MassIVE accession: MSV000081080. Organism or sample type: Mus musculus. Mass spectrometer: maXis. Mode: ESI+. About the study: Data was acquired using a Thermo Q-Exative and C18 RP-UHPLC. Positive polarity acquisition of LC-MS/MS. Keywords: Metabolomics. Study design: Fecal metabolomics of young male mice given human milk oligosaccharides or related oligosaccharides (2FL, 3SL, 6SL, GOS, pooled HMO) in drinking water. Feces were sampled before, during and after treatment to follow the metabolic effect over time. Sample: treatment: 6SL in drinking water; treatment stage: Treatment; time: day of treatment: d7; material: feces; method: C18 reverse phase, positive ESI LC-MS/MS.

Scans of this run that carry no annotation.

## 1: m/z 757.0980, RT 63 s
644.0139 (100),
276.1098 (25),
136.0713 (23),
645.0113 (22),
204.0835 (18),
511.6081 (17),
521.2305 (17),
471.0625 (16),
632.2878 (16),
712.5189 (14),
373.1533 (14),
455.1331 (14),
365.8965 (14),
487.0272 (14),
529.4822 (14),
162.0758 (14),
579.9419 (14),
530.0130 (13)

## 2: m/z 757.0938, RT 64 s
644.0077 (100),
121.0651 (23),
136.0618 (20),
622.0220 (17),
645.0143 (16),
675.3773 (16),
474.0499 (16),
500.4687 (16),
617.9239 (15),
618.1414 (15),
535.5330 (15),
149.0611 (15),
182.0767 (15),
526.5176 (14),
272.0387 (14),
621.1401 (14),
552.8907 (14),
129.0564 (14)

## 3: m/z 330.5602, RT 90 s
162.0552 (100),
282.0285 (33),
264.0170 (25),
246.0081 (15),
220.0290 (15),
208.0602 (15),
218.0135 (15),
236.0234 (14),
202.0173 (14),
238.0382 (13),
200.0023 (13),
163.0587 (12),
144.0443 (11),
254.0333 (10),
256.0486 (9),
300.0402 (9),
184.0058 (8),
134.0606 (5)

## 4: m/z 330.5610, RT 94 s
162.0551 (100),
282.0288 (29),
264.0179 (26),
202.0172 (17),
246.0070 (17),
220.0281 (14),
208.0603 (12),
238.0376 (11),
206.0121 (10),
163.0586 (10),
144.0440 (9),
254.0332 (8),
256.0489 (8),
224.0216 (7),
134.0593 (7),
236.0232 (7),
174.0237 (4),
218.0137 (4)

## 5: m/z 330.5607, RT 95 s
162.0555 (100),
282.0285 (26),
264.0176 (22),
246.0067 (16),
202.0181 (16),
220.0279 (11),
144.0444 (11),
238.0387 (10),
163.0585 (9),
208.0598 (9),
206.0132 (7),
256.0508 (6),
236.0229 (6),
134.0589 (5),
200.0026 (5),
210.0434 (5),
254.0334 (5),
224.0231 (5)

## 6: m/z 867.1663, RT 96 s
453.0607 (100),
471.0704 (29),
454.0625 (24),
282.0299 (9),
472.0723 (6),
455.0654 (4),
264.0175 (4),
246.0071 (3)

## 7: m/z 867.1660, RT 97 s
453.0609 (100),
471.0708 (29),
454.0637 (21),
282.0276 (7),
472.0742 (6),
455.0644 (5),
264.0190 (5),
246.0060 (3)

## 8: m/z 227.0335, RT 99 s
162.0550 (100),
220.0274 (36),
144.0434 (32),
163.0583 (23),
202.0186 (22),
200.0027 (22),
116.0503 (19),
206.0122 (16),
184.0065 (15),
218.0112 (14),
224.0220 (13),
172.0087 (13),
134.0587 (11),
192.0343 (10),
190.0155 (10),
174.9839 (9),
117.0527 (9),
210.0435 (8)

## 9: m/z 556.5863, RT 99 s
273.0215 (100),
162.0553 (95),
208.0605 (61),
282.0263 (43),
190.0539 (29),
509.0224 (23),
439.0722 (22),
359.0370 (19),
368.0458 (19),
163.0644 (19),
246.0062 (17),
252.0215 (16),
349.1259 (14),
408.1453 (14),
264.0156 (14),
164.0679 (14),
403.0419 (14),
485.0336 (14)

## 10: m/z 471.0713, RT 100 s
262.0153 (100),
265.1059 (30),
264.0193 (27),
379.0340 (26),
397.0475 (22),
282.0286 (19),
263.0145 (19),
162.0564 (18),
188.0716 (16),
230.0442 (16),
265.1425 (15),
353.0601 (13),
267.1211 (12),
273.0560 (11),
219.9716 (10),
295.0959 (10),
176.0575 (10),
246.0077 (10)

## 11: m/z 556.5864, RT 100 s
162.0539 (100),
190.0500 (58),
273.0251 (54),
282.0294 (54),
264.0193 (48),
208.0605 (43),
230.0408 (29),
163.0588 (25),
509.0176 (25),
527.0245 (25),
359.0482 (23),
453.0627 (20),
368.0365 (19),
485.0334 (19),
491.0085 (18),
440.0682 (17),
221.0480 (16),
478.2242 (16)

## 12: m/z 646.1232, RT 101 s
439.0720 (100),
411.0744 (89),
437.0854 (37),
440.0755 (31),
457.0869 (26),
393.0679 (25),
644.0109 (22),
438.0850 (18),
230.0441 (15),
395.0716 (14),
412.0810 (12),
458.0807 (12),
264.0286 (11),
162.0547 (9),
365.0689 (8),
285.0468 (8),
412.1365 (8),
418.1173 (8)

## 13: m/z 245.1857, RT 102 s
162.0553 (100),
144.0444 (24),
202.0169 (19),
134.0595 (18),
116.0494 (17),
220.0289 (15),
192.0335 (14),
238.0394 (13),
236.0227 (12),
224.0232 (12),
206.0110 (12),
210.0431 (11),
184.0076 (10),
163.0578 (10),
200.0017 (8),
146.0579 (7),
174.0222 (7),
172.0061 (7)

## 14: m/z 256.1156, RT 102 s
162.0539 (100),
247.9631 (35),
190.0181 (27),
144.0441 (26),
254.0364 (26),
189.9964 (25),
235.9521 (24),
134.0589 (23),
181.0212 (22),
189.0112 (22),
219.9675 (21),
135.0457 (20),
145.0473 (19),
148.0413 (19),
200.0003 (19),
206.0076 (19),
199.9778 (18),
236.9455 (18)

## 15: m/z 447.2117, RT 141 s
177.0550 (100),
145.0286 (64),
175.0400 (18),
201.0505 (17),
178.0577 (14),
119.0489 (13),
311.0934 (13),
251.0681 (12),
146.0337 (12),
164.0737 (11),
110.0734 (11),
135.0990 (10),
179.0567 (10),
187.0785 (10),
293.1069 (9),
323.0948 (9),
333.0172 (9),
350.4012 (9)

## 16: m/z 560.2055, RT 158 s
439.1847 (100),
422.1585 (79),
201.0551 (42),
323.0904 (40),
440.1881 (32),
256.0608 (25),
297.1131 (23),
423.1635 (22),
324.0954 (21),
291.0655 (19),
394.1646 (16),
110.0716 (14),
298.1079 (13),
395.1760 (12),
248.0246 (12),
156.0141 (12),
307.1040 (11),
251.1441 (10)

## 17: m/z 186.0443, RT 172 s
107.0483 (100),
121.0640 (92),
103.0533 (42),
93.0690 (23),
91.0534 (18),
122.0685 (15),
175.0073 (14),
77.0378 (13),
156.9992 (12),
163.9768 (10),
168.9986 (9),
108.0536 (9),
104.0613 (7),
143.0027 (7),
177.0213 (7),
132.9959 (7),
159.0114 (6),
165.9951 (6)

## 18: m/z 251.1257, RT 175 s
236.0374 (100),
177.0253 (80),
223.0265 (67),
190.0299 (53),
205.0172 (50),
234.9512 (49),
216.9371 (45),
187.0067 (40),
189.0889 (28),
121.0098 (26),
233.1654 (24),
131.0892 (24),
163.1292 (24),
143.0816 (23),
133.1023 (23),
121.0630 (23),
91.0516 (23),
123.0823 (22)

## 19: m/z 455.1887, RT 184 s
239.0890 (100),
240.0907 (28),
107.0473 (11),
294.2157 (8),
220.1039 (7),
159.0878 (6),
146.0608 (6),
187.0381 (6),
215.1409 (5),
137.0918 (5),
116.0697 (5),
120.0786 (5),
206.1191 (5),
313.1163 (5),
130.0878 (5),
229.1537 (5),
110.0665 (5),
147.1264 (5)

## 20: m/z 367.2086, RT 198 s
367.2065 (100),
365.1913 (15),
193.1183 (12),
223.1525 (11),
84.0842 (10),
311.1897 (8),
105.0681 (8),
119.0846 (8),
161.0604 (8),
120.0806 (7),
207.1082 (7),
239.0922 (7),
223.1224 (7),
246.1125 (7),
189.1341 (7),
164.0704 (7),
285.1437 (7),
192.0637 (7)

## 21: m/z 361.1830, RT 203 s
289.1624 (100),
361.1830 (60),
290.1667 (15),
119.0841 (6),
178.0556 (6),
137.0615 (6),
136.0757 (6),
231.1243 (5),
298.1529 (4),
109.0686 (4),
110.0681 (4),
303.1778 (4),
175.1084 (4),
273.1748 (4),
239.0820 (4),
120.0825 (4),
291.1641 (4),
147.0430 (3)

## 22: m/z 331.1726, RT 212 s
259.1518 (100),
331.1719 (61),
260.1543 (10),
247.0757 (7),
131.0860 (4),
273.1670 (4),
107.0474 (3),
205.0822 (3),
245.0686 (3),
201.1076 (3),
202.0806 (3),
126.0925 (3),
227.0612 (3),
197.1430 (3),
237.0842 (2),
209.0903 (2),
261.1558 (2),
165.0719 (2)

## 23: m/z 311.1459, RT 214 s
311.1447 (100),
245.0696 (79),
227.0610 (45),
247.0765 (38),
263.0785 (38),
209.0497 (36),
277.0846 (36),
188.0448 (29),
95.0872 (25),
149.0552 (25),
173.0609 (24),
267.0963 (23),
153.0745 (22),
117.0703 (22),
268.0935 (22),
189.0463 (21),
162.0561 (21),
120.0825 (21)

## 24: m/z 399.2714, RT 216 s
399.2695 (100),
397.2552 (49),
309.0799 (14),
120.0799 (11),
380.2454 (9),
259.1003 (9),
187.1481 (8),
84.0842 (8),
144.0778 (8),
199.1168 (8),
281.0941 (8),
373.0850 (8),
253.1317 (8),
381.2560 (8),
225.1045 (7),
175.0741 (7),
339.1449 (7),
121.0635 (7)

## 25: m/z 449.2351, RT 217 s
377.2142 (100),
449.2349 (81),
378.2191 (23),
327.1197 (14),
363.1815 (7),
120.0785 (6),
86.0977 (6),
207.1194 (6),
367.2145 (5),
124.0732 (5),
105.0709 (5),
220.0755 (5),
119.0502 (5),
116.0696 (5),
130.0859 (5),
251.1702 (5),
222.0648 (5),
199.1773 (5)

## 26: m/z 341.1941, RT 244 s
144.0784 (100),
341.1945 (92),
177.0509 (72),
201.1023 (66),
120.0815 (64),
147.0428 (64),
159.0799 (63),
200.1964 (63),
140.1079 (59),
304.1905 (58),
146.0922 (57),
133.1008 (56),
137.0572 (54),
184.0735 (54),
175.1087 (53),
95.0881 (51),
135.1139 (49),
183.1183 (48)

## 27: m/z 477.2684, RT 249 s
477.2664 (100),
405.2464 (95),
406.2481 (22),
369.1950 (7),
351.1841 (7),
229.0758 (5),
370.1998 (5),
247.0866 (5),
333.1739 (4),
352.1881 (4),
407.2496 (4),
211.0622 (4),
475.2763 (3),
433.1599 (3),
228.0451 (3),
188.1482 (3),
451.1615 (3),
121.1023 (3)

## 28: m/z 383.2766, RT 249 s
381.2612 (100),
383.2766 (80),
381.1896 (48),
367.0263 (38),
205.0764 (25),
265.0927 (25),
325.0165 (23),
194.1167 (21),
369.0700 (21),
107.0871 (21),
381.2289 (19),
131.0893 (19),
194.0738 (19),
105.0684 (19),
249.0812 (18),
349.1665 (18),
131.0456 (18),
296.1555 (18)

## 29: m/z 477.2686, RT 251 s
405.2480 (100),
477.2693 (98),
406.2507 (20),
407.2518 (5),
347.2059 (5),
369.0661 (5),
351.1854 (4),
211.0693 (4),
369.1944 (4),
253.0861 (3),
120.0837 (3),
387.0750 (3),
475.2322 (3),
273.0983 (3),
333.1735 (3),
475.2883 (2),
287.1229 (2),
269.1043 (2)

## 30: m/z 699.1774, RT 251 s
369.0655 (100),
387.0762 (78),
370.0704 (23),
388.0789 (16),
371.0688 (6),
389.0905 (4),
379.1668 (3),
263.1403 (3),
351.1845 (3),
303.1630 (3),
351.0554 (2),
371.6573 (2),
367.2107 (2),
697.4305 (2),
697.3870 (2),
137.0569 (2),
406.0920 (2),
372.1570 (2)

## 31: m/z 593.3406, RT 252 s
343.1704 (100),
344.1768 (76),
593.3394 (16),
345.1801 (14),
468.2538 (11),
591.3240 (10),
469.2602 (8),
466.2377 (4),
467.2447 (4),
470.2672 (4)

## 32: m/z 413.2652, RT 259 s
413.2622 (100),
411.2359 (33),
377.2743 (27),
393.2262 (24),
135.1142 (19),
133.0990 (19),
147.1153 (18),
131.0837 (17),
107.0482 (17),
197.1377 (17),
395.2364 (16),
345.1841 (15),
218.1150 (15),
173.0926 (14),
145.0994 (14),
235.1304 (13),
393.2664 (13),
145.0635 (13)

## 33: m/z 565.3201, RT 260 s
565.3208 (100),
493.2957 (57),
563.3505 (57),
259.1678 (25),
494.2992 (21),
470.2879 (19),
547.3184 (19),
411.2194 (18),
259.1061 (17),
251.1253 (14),
311.1716 (13),
549.3347 (12),
309.2012 (12),
563.2701 (12),
527.1963 (12),
260.1681 (12),
137.0596 (11),
295.1086 (10)

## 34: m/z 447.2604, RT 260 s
375.2346 (100),
447.2568 (84),
376.2384 (23),
124.0742 (8),
445.2562 (8),
317.1934 (5),
377.2390 (5),
140.1075 (4),
287.1555 (4),
134.0262 (4),
151.1135 (3),
159.1167 (3),
137.0466 (3),
107.0840 (2),
213.1616 (2),
211.0631 (2),
251.1210 (2)

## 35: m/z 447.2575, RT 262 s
375.2356 (100),
447.2570 (87),
376.2395 (20),
377.2382 (6),
445.2596 (4),
124.0751 (4),
140.1060 (3),
317.1911 (3),
213.1666 (3),
253.1955 (2),
131.0877 (2),
136.0630 (2)

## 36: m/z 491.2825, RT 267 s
491.2821 (100),
419.2601 (90),
420.2627 (18),
421.2672 (4),
369.1919 (4),
351.1841 (4),
361.2156 (3),
407.2446 (3),
475.3169 (3),
489.3115 (2),
333.1724 (2),
255.1702 (2),
130.0868 (2),
197.1358 (2),
433.2776 (2),
229.0731 (2),
183.1847 (2),
199.1477 (2)

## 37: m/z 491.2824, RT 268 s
491.2822 (100),
419.2613 (76),
420.2655 (18),
367.1281 (7),
351.1826 (6),
433.2771 (6),
421.2696 (4),
489.3153 (3),
369.1907 (3),
159.0853 (3),
123.1151 (3),
361.2178 (3),
204.0638 (3),
161.1300 (3),
369.1440 (2),
475.3169 (2),
198.1364 (2),
368.1355 (2)

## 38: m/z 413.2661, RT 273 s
413.2652 (100),
145.0991 (14),
199.1492 (12),
148.0780 (11),
95.0872 (9),
121.0259 (9),
173.1279 (9),
149.1378 (8),
133.1015 (8),
236.0725 (8),
161.1319 (8),
189.1313 (8),
411.2393 (7),
107.0918 (6),
163.1099 (6),
369.1814 (6),
147.1150 (6),
147.0781 (6)

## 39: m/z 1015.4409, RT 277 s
527.1981 (100),
917.4722 (45),
918.4766 (28),
528.2015 (25),
413.2662 (21),
545.2078 (18),
355.2624 (11),
819.5046 (11),
373.2730 (10),
529.1991 (9),
919.4736 (9),
546.2094 (8),
429.2383 (7),
820.5080 (6),
673.8532 (6),
673.3527 (6),
414.2676 (5),
415.3192 (4)

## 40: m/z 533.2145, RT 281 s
142.9385 (100),
533.2153 (22),
413.2637 (21),
341.2447 (15),
531.3326 (12),
240.1932 (8),
228.1595 (7),
417.2399 (7),
355.2595 (6),
144.9321 (6),
369.2355 (6),
415.2383 (6),
415.3176 (5),
397.2299 (5),
297.2236 (5),
345.1996 (4),
411.2522 (4),
342.2495 (4)

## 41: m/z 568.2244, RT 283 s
527.1970 (100),
411.2198 (66),
429.2303 (57),
447.2409 (53),
545.2082 (37),
528.2004 (34),
509.1876 (29),
393.2090 (25),
491.1758 (20),
430.2337 (19),
465.2517 (19),
412.2234 (17),
355.2619 (16),
448.2441 (16),
546.2103 (15),
394.2135 (14),
427.2141 (8),
445.2264 (8)

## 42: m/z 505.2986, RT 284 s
505.2981 (100),
433.2776 (95),
434.2785 (20),
355.2643 (7),
435.2822 (5),
356.2682 (5),
503.3325 (4),
373.2732 (4),
133.1018 (4),
145.1047 (3),
502.3102 (3),
187.1468 (3),
503.3047 (3),
107.0844 (3),
487.2910 (3),
227.1845 (2),
357.2732 (2),
215.1440 (2)

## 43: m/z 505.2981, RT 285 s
505.2976 (100),
433.2773 (66),
434.2797 (18),
355.2591 (11),
447.2920 (7),
503.3143 (6),
435.2825 (4),
411.2527 (4),
211.1481 (3),
465.2611 (2),
149.0959 (2),
171.1208 (2),
135.1150 (2),
218.1299 (2),
373.2773 (2),
259.1667 (2),
363.1756 (2),
369.1918 (2)

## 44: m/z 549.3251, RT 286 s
549.3239 (100),
477.3028 (55),
478.3047 (19),
547.3563 (10),
355.2603 (7),
479.3081 (3),
199.1467 (3),
419.2697 (3),
529.3079 (3),
529.2188 (2),
393.2179 (2),
528.2025 (2),
356.2659 (2),
511.2241 (2),
412.2225 (2),
546.3548 (2),
453.2393 (2),
157.1028 (2)

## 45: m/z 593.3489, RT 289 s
593.3502 (100),
521.3281 (39),
466.2354 (13),
522.3307 (11),
344.1722 (9),
343.1656 (9),
287.1602 (5),
467.2376 (5),
345.1778 (5),
299.1398 (4),
591.3175 (4),
355.2617 (4),
301.1040 (4),
346.1796 (3),
300.1377 (3),
523.3331 (3),
149.1352 (2),
142.9371 (2)

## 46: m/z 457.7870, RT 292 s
389.2500 (100),
239.1234 (50),
447.2435 (34),
445.2002 (31),
333.1775 (28),
147.1172 (25),
429.2336 (23),
161.1346 (23),
133.0975 (22),
431.2639 (21),
131.0902 (21),
337.2492 (20),
355.2611 (20),
184.1127 (19),
159.1158 (18),
228.0492 (17),
387.2279 (17),
351.2030 (16)

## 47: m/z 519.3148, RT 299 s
519.3144 (100),
447.2935 (74),
448.2962 (16),
449.2987 (3),
215.1167 (2)

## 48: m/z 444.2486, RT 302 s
138.0915 (100),
251.1761 (51),
140.1069 (39),
207.1487 (25),
124.0753 (25),
122.0596 (25),
139.0935 (14),
444.2474 (13),
253.1886 (11),
252.1784 (9),
124.1093 (7),
120.0794 (7),
235.1448 (6),
279.1728 (6),
179.1544 (5),
94.0642 (4),
135.1154 (4),
259.1466 (4)

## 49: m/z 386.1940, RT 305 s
386.1924 (100),
135.1144 (23),
133.1006 (22),
161.1326 (22),
107.0846 (21),
147.1157 (21),
169.1030 (19),
109.0996 (18),
145.1007 (17),
119.0863 (16),
95.0845 (16),
185.1335 (16),
121.1022 (15),
159.1160 (15),
209.1280 (14),
175.1464 (14),
302.2170 (14),
177.1264 (14)

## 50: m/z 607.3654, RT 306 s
607.3649 (100),
535.3453 (31),
413.2644 (11),
536.3495 (10),
487.2697 (6),
289.1557 (5),
414.2733 (5),
148.0762 (4),
489.2809 (4),
567.2239 (4),
166.0873 (4),
341.2002 (4),
488.2794 (3),
585.2391 (3),
469.2597 (3),
172.0780 (3),
293.1881 (3),
411.2243 (3)

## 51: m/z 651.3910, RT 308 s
651.3916 (100),
579.3698 (24),
580.3739 (9),
567.2294 (9),
488.2710 (7),
585.2402 (6),
487.2734 (6),
469.2602 (5),
489.2723 (4),
649.3602 (4),
110.0679 (4),
512.2044 (3),
135.0827 (3),
177.1310 (3),
452.2621 (3),
116.0715 (2),
511.2024 (2),
531.7396 (2)

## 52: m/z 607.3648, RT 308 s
607.3650 (100),
487.2722 (52),
567.2288 (16),
535.3459 (16),
413.2649 (16),
469.2589 (13),
488.2766 (13),
411.1998 (12),
586.2477 (11),
568.2285 (10),
605.3843 (9),
585.2429 (8),
470.2686 (7),
536.3478 (6),
485.2555 (6),
277.2162 (6),
605.3466 (6),
357.2778 (5)

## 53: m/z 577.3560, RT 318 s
577.3564 (100),
505.3354 (42),
506.3381 (12),
289.1907 (6),
507.3397 (3),
176.1077 (3),
317.1855 (3),
142.9387 (2),
263.1395 (2),
188.1438 (1),
245.1643 (1),
273.1602 (1),
290.1936 (1),
447.2927 (1),
116.0694 (1),
455.3124 (1),
158.0967 (1)

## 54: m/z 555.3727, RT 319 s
455.3120 (100),
131.0701 (42),
456.3155 (31),
457.3246 (13),
103.0737 (12),
277.0872 (11),
454.3005 (8),
511.3335 (7),
133.0984 (6),
512.3361 (5),
355.2581 (5),
523.3502 (5),
553.3653 (5),
553.3350 (5),
539.3131 (5),
337.1894 (5),
150.0944 (5),
204.1442 (5)

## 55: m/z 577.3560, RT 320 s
577.3557 (100),
505.3348 (45),
506.3372 (11),
507.3392 (2),
289.1917 (1),
142.9394 (1),
447.2921 (1)

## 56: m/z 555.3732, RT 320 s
455.3117 (100),
131.0697 (84),
456.3161 (41),
277.0891 (29),
103.0748 (18),
213.1615 (14),
457.3158 (13),
324.2309 (12),
147.1140 (11),
197.1618 (10),
117.0889 (9),
553.3415 (9),
437.2895 (9),
225.1592 (8),
552.3250 (8),
523.3541 (8),
211.1443 (8),
535.3540 (8)

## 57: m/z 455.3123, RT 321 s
455.3139 (100),
335.1875 (56),
149.0948 (37),
147.1150 (35),
185.1348 (34),
353.2006 (34),
135.1182 (34),
189.1628 (33),
187.1507 (31),
91.0540 (30),
95.0826 (30),
188.1525 (29),
217.1275 (26),
173.1306 (24),
116.0650 (22),
187.1102 (22),
453.2163 (21),
453.3002 (21)

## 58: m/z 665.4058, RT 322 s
665.4067 (100),
593.3855 (21),
594.3890 (7),
471.2804 (7),
489.2863 (4),
569.2398 (4),
663.4384 (3),
663.3498 (3),
123.1122 (3),
129.1060 (3),
595.3794 (3),
187.1122 (2),
293.2076 (2),
389.1225 (2),
120.0784 (2),
584.6713 (2),
337.1056 (2),
492.2967 (2)

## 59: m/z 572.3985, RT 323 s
505.3368 (100),
131.0702 (75),
142.9384 (67),
453.2996 (27),
117.0884 (27),
161.1295 (24),
378.1624 (23),
223.1133 (21),
245.1124 (20),
132.0774 (20),
241.0800 (20),
335.2006 (19),
529.2210 (19),
437.2659 (18),
492.3335 (17),
99.0406 (17),
491.3091 (17),
261.1053 (16)

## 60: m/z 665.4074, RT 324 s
665.4065 (100),
593.3854 (17),
594.3906 (9),
569.2463 (3),
622.0397 (3),
353.1997 (2),
471.2714 (2),
587.2593 (2),
489.2860 (2),
355.2632 (2),
185.1177 (2),
351.2107 (2),
465.2595 (2),
175.1443 (2),
454.2682 (2),
623.0341 (2),
654.3819 (2),
326.0738 (2)
